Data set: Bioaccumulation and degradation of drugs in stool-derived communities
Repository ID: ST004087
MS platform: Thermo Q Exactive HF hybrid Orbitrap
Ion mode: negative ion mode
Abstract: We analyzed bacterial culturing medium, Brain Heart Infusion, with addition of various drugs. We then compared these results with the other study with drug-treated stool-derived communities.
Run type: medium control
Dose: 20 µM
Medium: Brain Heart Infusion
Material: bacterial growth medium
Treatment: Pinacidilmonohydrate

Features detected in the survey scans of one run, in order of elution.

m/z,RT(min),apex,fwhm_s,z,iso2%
331.022,0.42,2.1e5,1,-,-
299.016,0.42,2.0e5,2,-,-
313.032,0.42,2.0e5,2,-,-
219.008,0.42,1.9e5,2,-,-
221.024,0.42,1.7e5,2,-,-
345.038,0.42,1.7e5,1,-,-
235.003,0.42,1.7e5,2,-,-
249.019,0.42,1.6e5,1,-,-
141.016,0.42,1.6e5,2,-,-
395.035,0.42,1.6e5,1,-,-
194.082,0.42,1.5e5,2,-,-
413.026,0.42,1.5e5,2,-,-
98.024,0.42,1.4e5,6,-,-
236.999,0.42,1.4e5,2,-,-
363.029,0.42,1.3e5,2,-,-
173.002,0.42,1.3e5,2,-,-
235.926,0.43,9.8e5,2,-,-
135.970,0.43,9.1e5,2,-,-
175.061,0.43,6.9e5,2,-,-
96.969,0.43,4.1e5,2,-,-
165.019,0.43,3.4e5,2,-,-
96.959,0.43,3.0e5,9,-,-
336.859,0.43,2.9e5,2,-,-
101.024,0.43,1.6e5,6,-,-
93.043,0.44,1.5e6,3,-,-
118.040,0.44,1.3e6,2,-,-
390.156,0.44,1.1e6,2,-,-
372.165,0.44,1.0e6,2,-,-
213.070,0.44,6.5e5,7,-,-
404.172,0.44,6.1e5,2,-,-
102.948,0.44,4.4e5,9,-,-
258.916,0.44,4.2e5,9,-,-
128.959,0.44,3.0e5,11,-,-
395.184,0.44,2.9e5,3,-,-
66.008,0.44,2.4e5,3,-,-
75.008,0.44,1.3e5,5,-,-
376.108,0.44,7.1e5,2,-,-
104.034,0.44,6.2e5,9,-,-
128.948,0.44,4.7e5,2,-,-
158.046,0.44,4.3e5,2,-,-
143.035,0.44,3.3e5,2,-,-
61.290,0.45,9.6e5,2,-,-
312.144,0.45,9.1e5,1,-,-
243.088,0.45,9.0e5,2,-,-
61.291,0.45,8.5e5,2,-,-
130.943,0.45,7.1e5,2,-,-
390.087,0.45,7.0e5,2,-,-
438.255,0.45,6.9e5,2,-,-
66.009,0.45,5.2e5,2,-,-
76.788,0.45,3.7e5,2,-,-
70.033,0.45,3.6e5,2,-,-
129.018,0.45,3.2e5,3,-,-
173.926,0.45,2.9e5,5,-,-
396.204,0.46,8.0e5,3,-,-
382.189,0.46,6.9e5,3,-,-
387.115,0.46,5.5e5,7,-,-
230.141,0.46,4.7e5,2,-,-
345.168,0.46,4.3e5,3,-,-
173.104,0.46,4.2e5,9,-,-
70.034,0.46,3.3e5,2,-,-
434.204,0.46,3.3e5,3,-,-
76.789,0.46,3.3e5,2,-,-
373.199,0.46,3.2e5,2,-,-
151.051,0.46,2.3e5,6,-,-
242.140,0.46,1.6e6,2,-,-
487.304,0.46,9.2e5,2,-,-
242.013,0.46,5.5e5,2,-,-
179.055,0.46,4.5e5,3,-,-
140.985,0.46,4.2e5,2,-,-
180.899,0.46,3.7e5,4,-,-
138.055,0.46,2.8e5,3,-,-
204.027,0.46,2.6e5,2,-,-
159.011,0.46,2.5e5,3,-,-
473.288,0.47,1.5e6,2,1,-
116.928,0.47,1.4e6,3,-,-
231.089,0.47,1.2e6,4,-,-
214.087,0.47,7.5e5,2,-,-
255.128,0.47,6.3e5,3,-,-
222.113,0.47,4.9e5,3,-,-
152.071,0.47,2.7e5,2,-,-
240.911,0.47,2.5e5,2,-,-
225.061,0.47,2.4e5,14,-,-
208.097,0.48,9.6e5,2,-,-
173.081,0.48,8.8e5,2,-,-
172.080,0.48,6.5e5,2,-,-
184.134,0.48,5.8e5,2,-,-
189.040,0.48,5.1e5,4,-,-
459.273,0.48,4.8e5,1,-,-
194.082,0.48,3.9e5,2,-,-
215.032,0.48,2.7e5,3,-,-
159.102,0.48,1.5e6,2,-,-
313.177,0.48,1.1e6,2,-,-
138.055,0.48,1.1e6,2,-,-
228.160,0.48,9.0e5,2,-,-
226.108,0.48,8.8e5,4,-,-
164.035,0.48,7.8e5,2,-,-
276.124,0.48,7.4e5,2,-,-
260.096,0.48,6.6e5,2,-,-
162.838,0.48,5.8e5,7,-,-
112.040,0.48,4.9e5,2,-,-
170.118,0.48,3.3e5,2,-,-
262.108,0.48,3.3e5,2,-,-
256.098,0.48,2.6e5,2,-,-
325.966,0.48,2.4e5,2,-,-
164.836,0.48,2.2e5,2,-,-
162.982,0.48,1.6e5,3,-,-
284.054,0.48,1.5e5,2,-,-
299.161,0.49,1.4e6,3,-,-
268.080,0.49,1.2e6,3,-,-
115.039,0.49,6.4e5,2,-,-
160.841,0.49,4.9e5,8,-,-
258.051,0.49,3.1e5,2,-,-
242.082,0.49,2.6e5,3,-,-
206.064,0.49,2.5e5,2,-,-
380.156,0.49,2.5e5,2,-,-
325.177,0.49,2.0e5,2,-,-
186.040,0.49,1.8e5,2,-,-
301.031,0.49,1.3e5,2,-,-
336.068,0.49,1.3e5,2,-,-
214.144,0.50,1.0e6,2,-,-
401.193,0.50,8.3e5,3,1,-
212.093,0.50,5.7e5,5,-,-
300.018,0.50,3.6e5,3,-,-
128.107,0.50,3.6e5,3,-,-
283.076,0.50,3.5e5,3,-,-
182.118,0.50,3.1e5,3,-,-
285.071,0.50,2.8e5,2,-,-
423.176,0.50,2.7e5,2,-,-
154.050,0.50,2.2e5,6,-,-
157.086,0.50,1.9e5,2,-,-
249.017,0.50,1.8e5,2,-,-
327.005,0.50,1.5e5,5,-,-
353.101,0.50,1.5e5,2,-,-
306.036,0.50,1.3e5,2,-,-
239.140,0.50,1.3e6,4,1,-
181.098,0.50,1.2e6,6,-,-
262.145,0.50,9.1e5,3,-,-
401.229,0.50,8.0e5,3,-,-
190.087,0.50,7.9e5,5,1,-
145.086,0.50,5.8e5,3,-,-
341.021,0.50,5.2e5,3,-,-
248.093,0.50,3.4e5,3,-,-
178.050,0.50,3.3e5,6,-,-
479.241,0.50,3.2e5,8,-,-
387.178,0.50,2.8e5,3,-,-
268.117,0.50,2.7e5,2,-,-
239.997,0.50,2.2e5,2,-,-
168.102,0.50,2.2e5,6,-,-
134.865,0.50,1.9e5,4,-,-
201.090,0.50,1.8e5,3,-,-
210.113,0.50,1.7e5,4,-,-
347.162,0.50,1.6e5,3,-,-
332.136,0.50,1.6e5,3,-,-
114.092,0.50,1.5e5,5,-,-
125.060,0.50,1.4e5,2,-,-
295.016,0.50,1.3e5,2,-,-
98.024,0.51,1.6e6,3,-,-
84.950,0.51,1.1e6,2,-,-
162.055,0.51,9.0e5,5,-,-
153.022,0.51,4.5e5,2,-,-
387.214,0.51,3.4e5,2,-,-
445.293,0.51,3.2e5,6,-,-
435.214,0.51,2.9e5,2,-,-
314.122,0.51,2.7e5,2,-,-
248.129,0.51,2.6e5,3,-,-
269.060,0.51,2.5e5,4,-,-
216.088,0.51,2.0e5,5,-,-
194.045,0.51,1.9e5,8,-,-
236.105,0.51,1.8e5,5,-,-
132.867,0.51,1.8e5,7,-,-
341.136,0.51,1.6e5,2,-,-
333.146,0.51,1.5e5,2,-,-
172.061,0.52,1.0e6,3,-,-
343.049,0.52,8.4e5,2,-,-
285.146,0.52,8.2e5,6,-,-
197.045,0.52,7.3e5,6,-,-
231.160,0.52,2.5e5,3,-,-
256.119,0.52,2.5e5,3,-,-
181.061,0.52,1.7e5,5,-,-
237.124,0.52,1.6e5,10,-,-
271.021,0.52,1.5e5,23,-,-
255.135,0.52,1.5e5,3,-,-
331.133,0.52,1.4e5,2,-,-
170.045,0.52,1.3e5,3,-,-
372.117,0.53,1.6e6,2,-,-
128.948,0.53,1.1e6,2,-,-
225.124,0.53,8.2e5,4,1,-
163.039,0.53,6.1e5,3,-,-
244.098,0.53,5.1e5,4,-,-
157.050,0.53,4.8e5,3,-,-
199.058,0.53,4.8e5,3,-,-
230.996,0.53,4.2e5,3,-,-
259.192,0.53,3.9e5,2,-,-
194.996,0.53,3.9e5,2,-,-
253.002,0.53,3.6e5,2,-,-
174.059,0.53,3.3e5,7,-,-
391.034,0.53,3.3e5,2,-,-
269.114,0.53,3.2e5,6,-,-
143.034,0.53,3.0e5,4,-,-
299.919,0.53,2.6e5,8,-,-
267.135,0.53,2.6e5,6,-,-
254.103,0.53,2.3e5,5,-,-
213.993,0.53,2.3e5,3,-,-
269.187,0.53,2.2e5,4,-,-
388.224,0.53,1.7e5,2,-,-
139.039,0.53,1.6e5,3,-,-
250.120,0.53,1.6e5,4,-,-
79.956,0.53,1.5e5,3,-,-
99.925,0.53,1.5e5,12,-,-
290.104,0.53,1.4e5,3,-,-
272.114,0.53,1.4e5,4,-,-
187.097,0.53,1.4e6,2,-,-
354.240,0.53,9.9e5,3,1,-
431.241,0.53,8.9e5,8,1,-
271.130,0.53,8.7e5,7,1,36
139.003,0.53,8.4e5,2,-,-
396.203,0.53,7.1e5,2,-,-
129.018,0.53,6.7e5,2,-,-
255.172,0.53,6.6e5,5,-,-
110.024,0.53,6.1e5,2,-,-
152.035,0.53,5.9e5,2,-,-
235.081,0.53,5.1e5,5,-,-
93.034,0.53,5.1e5,3,-,-
224.093,0.53,5.1e5,6,-,-
214.072,0.53,4.3e5,7,-,-
230.082,0.53,4.2e5,7,-,-
420.226,0.53,3.9e5,2,-,-
235.926,0.53,3.6e5,5,-,-
253.119,0.53,2.9e5,5,-,-
232.101,0.53,2.6e5,3,-,-
259.001,0.53,2.3e5,21,-,-
230.140,0.53,2.1e5,2,-,-
302.140,0.53,2.0e5,4,-,-
322.177,0.53,1.9e5,5,-,-
223.108,0.53,1.9e5,7,-,-
196.098,0.53,1.8e5,6,-,-
202.929,0.53,1.6e5,3,-,-
238.108,0.54,1.5e6,5,1,-
177.040,0.54,4.5e5,5,-,-
512.148,0.54,3.4e5,2,-,-
340.224,0.54,3.1e5,4,-,-
329.233,0.54,3.0e5,3,-,-
241.156,0.54,2.8e5,6,-,-
289.156,0.54,2.3e5,6,-,-
182.045,0.54,2.2e5,2,-,-
190.894,0.54,1.9e5,3,-,-
271.999,0.54,1.8e5,3,-,-
227.104,0.54,1.8e5,7,-,-
123.056,0.54,1.7e5,2,-,-
157.067,0.54,1.6e5,2,-,-
302.101,0.54,1.6e5,3,-,-
286.149,0.54,1.5e5,6,-,-
105.001,0.54,1.4e5,3,-,-
211.108,0.54,1.4e5,5,-,-
222.077,0.54,1.4e5,6,-,-
305.216,0.54,1.3e5,3,-,-
99.044,0.54,1.3e5,5,-,-
153.066,0.55,1.5e6,5,1,-
126.019,0.55,8.3e5,2,-,-
283.130,0.55,4.5e5,4,-,-
309.146,0.55,3.5e5,4,-,-
188.897,0.55,3.2e5,3,-,-
256.130,0.55,2.7e5,3,-,-
164.986,0.55,2.7e5,6,-,-
358.164,0.55,2.4e5,2,-,-
299.198,0.55,2.3e5,4,-,-
242.104,0.55,2.2e5,7,-,-
431.277,0.55,2.2e5,3,-,-
272.170,0.55,1.8e5,6,-,-
396.251,0.55,1.7e5,3,-,-
252.948,0.55,1.6e5,4,-,-
352.188,0.55,1.6e5,5,-,-
182.028,0.55,1.4e5,3,-,-
184.097,0.55,1.3e5,3,-,-
242.013,0.56,7.0e5,3,-,-
330.134,0.56,6.7e5,2,-,-
173.081,0.56,5.5e5,4,-,-
317.172,0.56,2.8e5,5,-,-
297.145,0.56,2.7e5,5,-,-
339.156,0.56,2.5e5,6,-,-
143.071,0.56,2.5e5,5,-,-
292.119,0.56,2.2e5,6,-,-
274.109,0.56,1.8e5,3,-,-
278.103,0.56,1.7e5,7,-,-
139.006,0.56,1.3e5,3,-,-
285.182,0.56,8.0e5,4,-,-
374.184,0.56,7.0e5,4,1,-
182.009,0.56,6.7e5,4,-,-
166.050,0.56,3.5e5,8,-,-
71.013,0.56,2.6e5,4,-,-
309.125,0.56,2.1e5,2,-,-
390.215,0.56,2.1e5,3,-,-
315.099,0.56,1.9e5,9,-,-
219.052,0.56,1.8e5,6,-,-
437.292,0.56,1.7e5,2,-,-
278.140,0.56,1.6e5,8,-,-
353.024,0.56,1.4e5,9,-,-
360.168,0.57,9.7e5,4,-,-
95.024,0.57,8.9e5,4,-,-
167.034,0.57,6.9e5,4,-,-
275.140,0.57,6.8e5,3,-,-
153.030,0.57,6.7e5,2,-,-
250.109,0.57,5.3e5,4,-,-
355.128,0.57,3.7e5,3,-,-
138.019,0.57,3.5e5,3,-,-
321.146,0.57,2.7e5,4,-,-
224.056,0.57,2.3e5,6,-,-
286.141,0.57,2.1e5,5,-,-
249.008,0.57,2.0e5,2,-,-
109.040,0.57,1.6e5,5,-,-
479.278,0.57,1.6e5,5,-,-
209.082,0.57,1.5e5,7,-,-
535.256,0.57,1.4e5,4,-,-
218.085,0.58,1.6e6,6,-,-
271.167,0.58,9.8e5,6,-,-
61.987,0.58,9.2e5,3,-,-
216.980,0.58,5.0e5,4,-,-
205.073,0.58,4.7e5,4,-,-
185.043,0.58,3.5e5,4,-,-
147.044,0.58,2.2e5,5,-,-
108.045,0.58,2.2e5,7,-,-
143.051,0.58,2.1e5,3,-,-
257.984,0.58,2.1e5,3,-,-
258.098,0.58,2.1e5,2,-,-
199.978,0.58,1.8e5,5,-,-
233.049,0.58,1.4e5,2,-,-
208.061,0.58,1.3e5,4,-,-
159.066,0.58,5.0e5,4,-,-
273.088,0.58,4.1e5,6,-,-
202.072,0.58,2.7e5,6,-,-
184.043,0.58,1.9e5,6,-,-
131.046,0.58,1.8e5,5,-,-
171.066,0.58,1.6e5,3,-,-
463.214,0.59,6.4e5,3,1,-
257.114,0.59,6.3e5,6,-,-
279.109,0.59,3.5e5,2,-,-
207.051,0.59,3.3e5,4,-,-
345.168,0.59,3.1e5,4,-,-
421.162,0.59,2.5e5,2,-,-
199.072,0.59,2.5e5,3,-,-
377.018,0.59,2.3e5,2,-,-
333.028,0.59,2.2e5,3,-,-
301.973,0.59,2.0e5,2,-,-
329.172,0.59,1.7e5,6,-,-
229.033,0.60,1.0e6,3,-,-
260.971,0.60,9.6e5,3,-,-
323.098,0.60,6.8e5,2,-,-
220.098,0.60,6.7e5,6,-,-
410.220,0.60,6.4e5,4,1,-
255.128,0.60,4.9e5,4,-,-
245.232,0.60,4.0e5,4,-,-
295.086,0.60,3.4e5,2,-,-
274.093,0.60,2.6e5,5,-,-
372.166,0.60,2.3e5,3,-,-
123.019,0.60,2.1e5,4,-,-
361.172,0.60,1.6e5,4,-,-
187.108,0.60,1.4e5,12,-,-
112.981,0.60,1.4e5,5,-,-
305.114,0.60,1.6e6,4,1,-
61.040,0.60,1.5e6,4,-,-
406.210,0.60,1.4e6,2,1,16
61.039,0.60,1.4e6,4,-,-
186.023,0.60,1.1e6,5,1,-
142.032,0.60,9.2e5,5,-,-
431.187,0.60,6.5e5,3,1,-
340.159,0.60,5.8e5,4,-,-
290.162,0.60,4.7e5,3,-,-
390.156,0.60,4.3e5,4,-,-
93.043,0.60,4.1e5,4,-,-
118.040,0.60,4.1e5,4,-,-
198.077,0.60,3.4e5,7,-,-
463.250,0.60,3.2e5,3,-,-
180.030,0.60,2.9e5,7,-,-
262.108,0.60,2.9e5,7,-,-
128.071,0.60,2.8e5,7,-,-
422.163,0.60,2.8e5,4,-,-
475.268,0.60,2.4e5,2,-,-
525.298,0.60,2.3e5,2,-,-
89.539,0.60,2.1e5,4,-,-
89.537,0.60,1.9e5,5,-,-
404.172,0.60,1.8e5,4,-,-
94.029,0.60,1.7e5,8,-,-
502.315,0.60,1.6e5,2,-,-
295.130,0.60,1.4e5,7,-,-
281.026,0.60,1.4e5,8,-,-
217.072,0.60,1.4e5,4,-,-
321.018,0.60,1.3e5,27,-,-
271.109,0.60,1.3e5,5,-,-
173.003,0.60,1.3e5,19,-,-
356.140,0.61,1.2e6,2,1,-
348.205,0.61,5.4e5,2,-,-
403.210,0.61,5.1e5,2,-,-
202.965,0.61,5.0e5,2,-,-
171.027,0.61,3.3e5,2,-,-
233.154,0.61,3.0e5,6,-,-
240.086,0.61,2.6e5,7,-,-
303.139,0.61,2.2e5,5,-,-
241.029,0.61,2.1e5,5,-,-
363.156,0.61,2.0e5,6,-,-
264.018,0.61,1.6e5,11,-,-
